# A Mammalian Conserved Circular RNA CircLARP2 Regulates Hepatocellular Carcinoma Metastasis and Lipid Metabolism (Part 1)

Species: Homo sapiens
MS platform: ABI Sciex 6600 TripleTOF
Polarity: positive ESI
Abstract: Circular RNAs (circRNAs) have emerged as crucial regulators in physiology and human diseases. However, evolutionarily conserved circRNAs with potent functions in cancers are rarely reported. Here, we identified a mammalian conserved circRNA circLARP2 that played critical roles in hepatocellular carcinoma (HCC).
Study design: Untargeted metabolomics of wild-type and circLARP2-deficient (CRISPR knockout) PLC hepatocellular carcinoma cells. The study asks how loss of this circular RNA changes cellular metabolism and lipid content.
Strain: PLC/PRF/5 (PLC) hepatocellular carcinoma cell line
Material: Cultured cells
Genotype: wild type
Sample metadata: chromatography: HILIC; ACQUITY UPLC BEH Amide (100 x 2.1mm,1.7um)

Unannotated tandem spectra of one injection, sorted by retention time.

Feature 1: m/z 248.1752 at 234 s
60.080 (7), 85.026 (100), 86.033 (58), 87.033 (48)

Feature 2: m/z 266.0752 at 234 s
85.030 (100), 105.032 (6), 123.045 (4), 134.033 (5)

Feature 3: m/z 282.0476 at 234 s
127.998 (50), 148.088 (50), 150.078 (100)

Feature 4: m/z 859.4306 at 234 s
859.012 (5), 859.045 (5), 859.156 (5), 859.325 (5), 859.408 (100)

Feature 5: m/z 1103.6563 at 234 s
859.408 (50), 859.470 (50), 1100.210 (100)

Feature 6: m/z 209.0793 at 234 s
138.063 (100), 164.085 (100)

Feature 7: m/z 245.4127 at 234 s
70.061 (16), 82.025 (16), 84.036 (16), 85.030 (47), 94.046 (16), 95.022 (16), 95.042 (16), 112.051 (79), 113.052 (100), 140.064 (16)

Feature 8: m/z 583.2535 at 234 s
155.001 (7), 297.123 (21), 297.138 (21), 341.299 (7), 478.180 (7), 548.274 (7), 583.255 (100)

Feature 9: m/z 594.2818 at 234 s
184.061 (12), 184.078 (12), 189.995 (12), 489.213 (12), 507.229 (12), 507.267 (12), 594.282 (100)

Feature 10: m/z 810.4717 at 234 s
87.042 (3), 184.064 (17), 207.991 (3), 792.435 (3), 810.460 (100)

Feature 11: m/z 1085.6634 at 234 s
810.460 (100), 810.488 (50), 1082.221 (50)

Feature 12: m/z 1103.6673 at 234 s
1044.074 (1), 1085.691 (3), 1100.167 (2), 1100.195 (1), 1100.223 (1), 1100.251 (1), 1103.651 (100)
